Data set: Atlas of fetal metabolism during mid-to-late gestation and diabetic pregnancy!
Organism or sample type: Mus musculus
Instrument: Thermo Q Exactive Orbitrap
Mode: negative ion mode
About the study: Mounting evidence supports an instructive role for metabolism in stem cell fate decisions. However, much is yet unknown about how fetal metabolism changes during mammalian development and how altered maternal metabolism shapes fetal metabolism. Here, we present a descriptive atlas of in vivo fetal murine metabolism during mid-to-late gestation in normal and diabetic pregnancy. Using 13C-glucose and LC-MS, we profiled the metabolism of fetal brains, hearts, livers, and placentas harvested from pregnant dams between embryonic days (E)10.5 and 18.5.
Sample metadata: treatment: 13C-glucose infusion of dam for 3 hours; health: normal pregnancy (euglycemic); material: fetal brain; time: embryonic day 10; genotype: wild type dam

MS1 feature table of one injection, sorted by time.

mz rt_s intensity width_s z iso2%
202.070 518 9.3e4 31 - -
562.080 518 7.3e4 13 - -
120.028 518 6.9e4 16 - -
146.026 518 6.8e4 25 - -
290.966 518 5.1e4 19 - -
150.038 518 4.6e4 19 - -
448.002 518 4.4e4 19 - -
192.012 518 3.9e4 29 - -
117.032 518 3.5e4 13 - -
447.988 518 3.3e4 19 - -
131.024 518 3.2e4 19 - -
184.951 518 2.4e4 25 - -
239.033 521 2.1e5 16 - -
193.026 521 2.1e5 22 - -
492.064 521 1.5e5 13 - -
398.128 521 1.4e5 22 - -
233.076 521 1.2e5 19 - -
113.023 521 1.0e5 28 - -
323.076 521 7.0e4 16 - -
172.023 521 5.6e4 35 - -
247.064 521 4.0e4 28 - -
385.061 521 3.6e4 25 - -
212.506 521 3.4e4 25 - -
425.990 521 2.4e4 16 - -
103.029 524 2.4e5 10 - -
161.992 524 1.5e5 16 - -
260.087 524 1.3e5 16 - -
163.023 524 1.1e5 51 - -
295.080 524 1.0e5 16 - -
144.993 524 9.9e4 19 - -
351.098 524 8.8e4 12 - -
141.007 524 7.6e4 16 - -
264.035 524 6.6e4 16 - -
182.936 524 6.0e4 60 - -
180.003 524 4.8e4 12 - -
160.023 524 4.2e4 41 - -
350.048 524 3.1e4 16 - -
403.553 524 2.9e4 12 - -
276.082 524 2.5e4 12 - -
94.991 524 2.4e4 25 - -
248.067 524 2.2e4 22 - -
246.024 524 2.0e4 19 - -
381.201 524 1.9e4 32 - -
266.087 527 1.7e5 22 1 -
259.969 527 1.2e5 9 - -
140.054 527 9.2e4 19 - -
454.569 527 7.8e4 16 1 -
219.061 527 7.5e4 15 - -
140.022 527 7.2e4 12 - -
139.990 527 4.4e4 19 - -
201.050 527 4.2e4 12 - -
231.026 527 3.8e4 15 - -
182.980 527 2.8e4 12 - -
182.019 527 2.7e4 15 - -
246.071 527 2.7e4 19 - -
182.973 527 2.5e4 47 - -
179.996 527 2.3e4 16 - -
100.010 527 2.2e4 22 - -
672.935 530 1.8e5 9 - -
347.038 530 1.4e5 19 1 -
287.993 530 1.4e5 9 - -
274.139 530 1.3e5 22 - -
140.027 530 9.4e4 25 - -
145.019 530 9.0e4 15 - -
455.922 530 6.8e4 12 - -
291.011 530 5.9e4 15 - -
240.017 530 5.1e4 12 - -
622.066 530 4.4e4 12 - -
315.020 530 3.9e4 22 - -
221.058 530 2.2e4 12 - -
79.955 530 1.8e4 31 - -
629.893 533 2.8e5 16 - -
433.940 533 2.8e5 15 - -
96.974 533 1.8e5 19 - -
523.996 533 1.8e5 12 - -
727.870 533 1.7e5 16 - -
395.998 533 1.5e5 12 - -
219.976 533 1.0e5 28 - -
326.987 533 7.0e4 13 - -
749.851 533 5.1e4 9 - -
364.064 533 4.5e4 25 - -
139.005 533 3.2e4 28 - -
325.183 533 3.1e4 109 - -
86.023 533 1.8e4 31 - -
182.946 533 1.8e4 15 - -
194.914 536 3.0e5 25 - -
322.043 536 2.5e5 19 - -
194.973 536 2.1e5 22 - -
96.960 536 1.8e5 16 - -
96.963 536 1.8e5 16 - -
96.976 536 1.5e5 15 - -
96.962 536 1.4e5 19 - -
195.019 536 1.3e5 19 - -
229.010 536 1.2e5 22 - -
194.995 536 1.2e5 19 - -
138.018 536 1.2e5 60 - -
135.943 536 1.1e5 70 - -
252.038 536 1.0e5 22 - -
420.019 536 9.6e4 16 - -
280.034 536 9.1e4 25 - -
404.051 536 9.1e4 44 - -
182.008 536 8.8e4 28 - -
194.929 536 8.0e4 16 - -
176.909 536 7.7e4 19 - -
194.963 536 7.6e4 22 - -
136.960 536 7.5e4 44 - -
825.845 536 7.3e4 16 - -
78.949 536 6.2e4 16 - -
216.914 536 5.1e4 13 - -
137.939 536 5.0e4 63 - -
336.060 536 3.5e4 15 - -
169.121 536 1.9e4 209 - -
216.927 540 2.8e5 41 - -
308.056 540 2.1e5 38 - -
118.950 540 2.0e5 35 - -
122.905 540 1.4e5 19 - -
220.882 540 1.2e5 19 - -
238.893 540 1.0e5 19 - -
117.007 540 7.8e4 19 - -
182.954 540 7.3e4 57 - -
136.948 540 7.2e4 25 - -
152.925 540 6.2e4 57 - -
198.916 540 6.1e4 44 - -
73.231 540 5.5e4 19 - -
336.869 540 5.2e4 13 - -
180.950 540 5.0e4 22 - -
78.939 540 4.9e4 16 - -
398.824 540 4.6e4 19 - -
167.000 540 4.3e4 19 - -
511.960 540 3.2e4 16 - -
79.965 540 2.7e4 19 - -
573.963 540 2.6e4 25 - -
132.944 540 2.4e4 16 - -
232.892 540 2.4e4 35 - -
151.038 540 2.2e4 35 - -
194.976 543 2.7e5 22 - -
96.970 543 2.4e5 25 - -
181.013 543 2.0e5 41 - -
684.827 543 1.9e5 16 - -
96.955 543 1.9e5 16 - -
195.015 543 1.7e5 16 - -
194.952 543 1.6e5 22 - -
96.973 543 1.5e5 19 - -
292.935 543 1.3e5 19 - -
292.976 543 1.1e5 25 - -
496.860 543 1.1e5 22 - -
292.789 543 1.1e5 16 - -
194.982 543 1.1e5 19 - -
194.909 543 9.3e4 16 - -
398.884 543 8.9e4 22 - -
489.991 543 8.6e4 19 - -
782.803 543 7.7e4 16 - -
105.018 543 7.4e4 89 - -
176.872 543 7.4e4 16 - -
203.065 543 7.1e4 22 - -
133.026 543 6.8e4 22 - -
840.305 543 6.8e4 16 - -
293.051 543 6.3e4 16 - -
791.316 543 5.9e4 13 - -
78.965 543 5.8e4 28 - -
318.859 543 5.8e4 19 - -
182.897 543 5.7e4 64 - -
406.032 543 5.4e4 48 - -
177.002 543 5.3e4 22 - -
176.996 543 4.9e4 16 - -
490.878 543 4.6e4 19 - -
880.780 543 4.3e4 16 - -
804.784 543 4.0e4 25 - -
292.854 543 3.9e4 13 - -
328.966 543 3.8e4 13 - -
853.312 543 3.5e4 13 - -
387.115 543 3.3e4 16 - -
261.036 543 3.2e4 16 - -
806.749 543 2.7e4 13 - -
184.932 543 2.2e4 66 - -
232.901 543 1.9e4 29 - -
96.979 546 2.9e5 13 - -
259.021 546 2.9e5 28 1 18
71.012 546 2.3e5 10 - -
84.007 546 2.2e5 623 - -
543.027 546 1.5e5 19 - -
608.834 546 1.4e5 32 - -
161.044 546 1.3e5 22 - -
133.998 546 9.3e4 19 - -
738.980 546 8.6e4 19 - -
222.060 546 8.0e4 19 - -
641.003 546 7.0e4 16 - -
182.995 546 6.0e4 32 - -
300.849 546 5.1e4 16 - -
450.067 546 4.9e4 13 - -
934.931 546 4.5e4 13 - -
454.974 546 4.2e4 25 - -
624.799 546 3.7e4 25 - -
133.995 546 3.5e4 16 - -
495.864 546 3.0e4 13 - -
416.836 546 2.7e4 16 - -
88.002 546 2.5e4 133 - -
152.994 546 2.5e4 38 - -
397.887 546 2.3e4 16 - -
131.070 546 2.0e4 47 - -
510.857 549 2.8e5 29 - -
133.054 549 2.4e5 16 1 -
276.023 549 2.2e5 13 - -
133.019 549 1.6e5 19 - -
356.997 549 1.4e5 28 1 20
274.024 549 1.3e5 16 - -
132.998 549 1.2e5 16 - -
238.976 549 1.1e5 19 - -
133.023 549 9.1e4 13 - -
706.809 549 8.8e4 28 - -
118.012 549 7.4e4 19 - -
836.956 549 5.2e4 13 - -
72.015 549 4.8e4 19 - -
265.041 549 2.5e4 22 - -
189.050 552 2.3e5 19 - -
133.052 552 1.9e5 29 - -
133.033 552 1.3e5 19 - -
132.990 552 1.2e5 16 - -
192.050 552 4.4e4 22 - -
362.011 552 3.4e4 13 - -
299.013 552 2.6e4 25 - -
252.972 552 2.5e4 16 - -
336.952 552 2.1e4 13 - -
269.976 556 2.7e5 16 - -
200.985 556 9.6e4 19 - -
367.952 556 7.4e4 16 - -
601.985 556 6.7e4 32 - -
432.854 556 6.2e4 41 - -
250.971 556 5.8e4 19 - -
72.991 556 5.7e4 25 - -
292.042 556 5.2e4 16 - -
632.778 556 5.0e4 22 - -
428.854 556 3.8e4 25 - -
293.045 556 3.5e4 13 - -
262.031 556 3.4e4 22 - -
330.878 556 2.7e4 29 - -
155.106 556 1.8e4 22 - -
123.900 556 1.7e4 13 - -
338.987 559 2.3e5 13 1 -
402.966 559 1.9e5 19 - -
303.011 559 1.8e5 16 1 21
334.878 559 1.7e5 41 - -
387.008 559 1.5e5 19 1 29
319.042 559 1.1e5 32 1 -
341.997 559 9.9e4 13 - -
348.024 559 8.2e4 16 - -
502.949 559 7.6e4 22 1 -
504.008 559 7.5e4 35 - -
312.976 559 5.5e4 19 - -
288.927 559 5.5e4 13 - -
207.001 559 5.2e4 22 - -
534.801 559 5.1e4 29 - -
484.984 559 5.0e4 16 - -
306.021 559 4.6e4 13 - -
500.942 559 4.4e4 13 - -
236.901 559 4.2e4 70 - -
728.791 559 4.1e4 16 - -
630.815 559 3.8e4 22 - -
417.018 559 3.7e4 22 - -
410.952 559 3.6e4 13 - -
578.955 559 3.4e4 16 - -
166.021 559 2.9e4 73 - -
146.008 559 2.7e4 16 - -
484.014 559 2.7e4 13 - -
361.016 559 2.3e4 22 - -
289.114 562 3.0e5 16 1 -
380.021 562 2.2e5 19 - -
190.950 562 1.6e5 19 - -
411.993 562 1.5e5 19 - -
535.034 562 9.4e4 19 - -
135.035 562 7.4e4 25 - -
387.090 562 6.6e4 16 - -
532.839 562 5.9e4 19 - -
206.979 562 5.1e4 29 - -
242.032 562 5.0e4 22 - -
434.862 562 4.0e4 16 - -
425.036 562 3.9e4 13 - -
161.007 562 3.5e4 19 - -
502.027 562 1.9e4 32 - -
422.024 565 2.6e5 16 - -
282.019 565 2.2e5 19 2 -
196.893 565 1.5e5 22 - -
326.972 565 7.7e4 13 - -
426.911 565 6.1e4 22 - -
258.976 565 5.7e4 19 - -
663.021 565 5.3e4 16 - -
184.000 565 5.0e4 13 - -
135.070 565 4.5e4 22 - -
426.062 565 3.7e4 13 - -
352.888 565 3.5e4 54 - -
228.995 565 3.3e4 38 - -
454.836 565 3.3e4 13 - -
135.049 565 3.0e4 42 - -
513.009 565 3.0e4 26 - -
182.011 565 2.0e4 16 - -
152.984 568 2.7e5 26 - -
570.061 568 2.0e5 19 - -
293.968 568 1.3e5 19 - -
365.988 568 1.2e5 16 - -
425.078 568 7.0e4 16 - -
361.006 568 6.5e4 16 - -
304.980 568 6.3e4 38 - -
328.935 568 6.1e4 32 - -
207.045 568 5.5e4 29 - -
285.029 568 5.0e4 13 - -
283.524 568 3.9e4 16 - -
466.997 568 3.8e4 13 - -
135.007 568 3.6e4 29 - -
182.929 568 2.7e4 108 - -
522.037 568 2.3e4 16 - -
701.939 571 1.1e5 19 - -
346.946 571 8.7e4 32 - -
821.887 571 5.2e4 26 - -
364.956 571 3.0e4 29 - -
390.953 571 2.9e4 29 - -
182.944 571 2.7e4 49 - -
135.036 571 2.4e4 22 - -
739.887 571 2.2e4 29 - -
250.143 571 2.0e4 342 - -
723.908 575 1.5e5 32 1 25
241.010 575 9.9e4 19 - -
135.045 575 9.5e4 26 - -
135.024 575 7.6e4 22 - -
536.066 575 6.1e4 19 - -
429.030 575 6.0e4 22 - -
135.033 575 5.4e4 38 - -
506.108 575 5.3e4 16 - -
135.038 575 4.4e4 29 - -
312.462 575 4.2e4 29 - -
641.908 575 4.1e4 32 - -
232.978 575 3.7e4 70 - -
365.059 575 3.6e4 13 - -
180.520 575 3.2e4 13 - -
460.025 575 3.2e4 19 - -
272.479 575 2.8e4 19 - -
506.046 575 2.8e4 13 - -
159.064 575 2.6e4 92 - -
633.922 575 2.1e4 19 - -
200.992 575 2.1e4 16 - -
449.031 575 2.0e4 13 - -
99.007 575 2.0e4 132 - -
75.007 578 2.9e5 570 - -
264.472 578 2.4e5 22 - -
252.489 578 2.3e5 22 2 -
530.965 578 2.1e5 22 1 -
134.045 578 2.0e5 59 - -
90.970 578 1.9e5 32 - -
500.969 578 1.5e5 19 1 15
177.041 578 1.3e5 16 1 -
406.003 578 1.3e5 19 1 -
273.012 578 1.2e5 19 - -
284.977 578 1.2e5 19 2 -
545.965 578 1.1e5 22 1 -
276.979 578 1.1e5 22 2 -
543.932 578 1.1e5 26 - -
532.972 578 1.1e5 22 1 -
264.979 578 9.9e4 22 2 -
570.960 578 9.6e4 22 1 -
372.033 578 8.5e4 13 - -
133.032 578 8.1e4 16 - -
265.983 578 6.8e4 22 - -
408.010 578 6.7e4 19 - -
178.901 578 4.2e4 48 - -
431.037 578 4.1e4 16 - -
559.904 578 4.1e4 22 - -
164.984 578 3.9e4 19 - -
323.027 578 3.5e4 13 - -
126.497 578 3.3e4 19 - -
430.032 578 2.9e4 16 - -
439.016 578 2.8e4 16 - -
674.923 578 2.5e4 16 2 -
519.476 578 2.4e4 13 - -
561.943 578 2.2e4 16 - -
584.933 578 2.1e4 16 - -
367.064 578 2.1e4 13 - -
185.153 578 2.0e4 537 - -
201.946 578 2.0e4 59 - -
141.090 578 2.0e4 416 - -
158.918 578 1.9e4 16 - -
717.072 578 1.6e4 19 - -
172.096 578 1.3e4 22 - -
296.007 581 1.3e5 86 - -
565.958 581 1.2e5 19 2 -
230.995 581 9.4e4 19 - -
308.977 581 9.2e4 22 - -
135.011 581 8.9e4 35 - -
549.935 581 6.2e4 32 - -
576.945 581 6.0e4 22 2 -
134.986 581 5.8e4 32 - -
528.456 581 5.6e4 16 - -
265.041 581 4.9e4 19 - -
467.042 581 3.6e4 16 - -
770.467 581 3.6e4 13 - -
206.982 581 3.4e4 19 - -
524.959 581 3.2e4 19 - -
254.990 581 3.2e4 16 - -
781.453 581 3.0e4 13 - -
505.683 581 3.0e4 16 - -
260.858 581 2.5e4 19 - -
184.951 581 2.2e4 66 - -
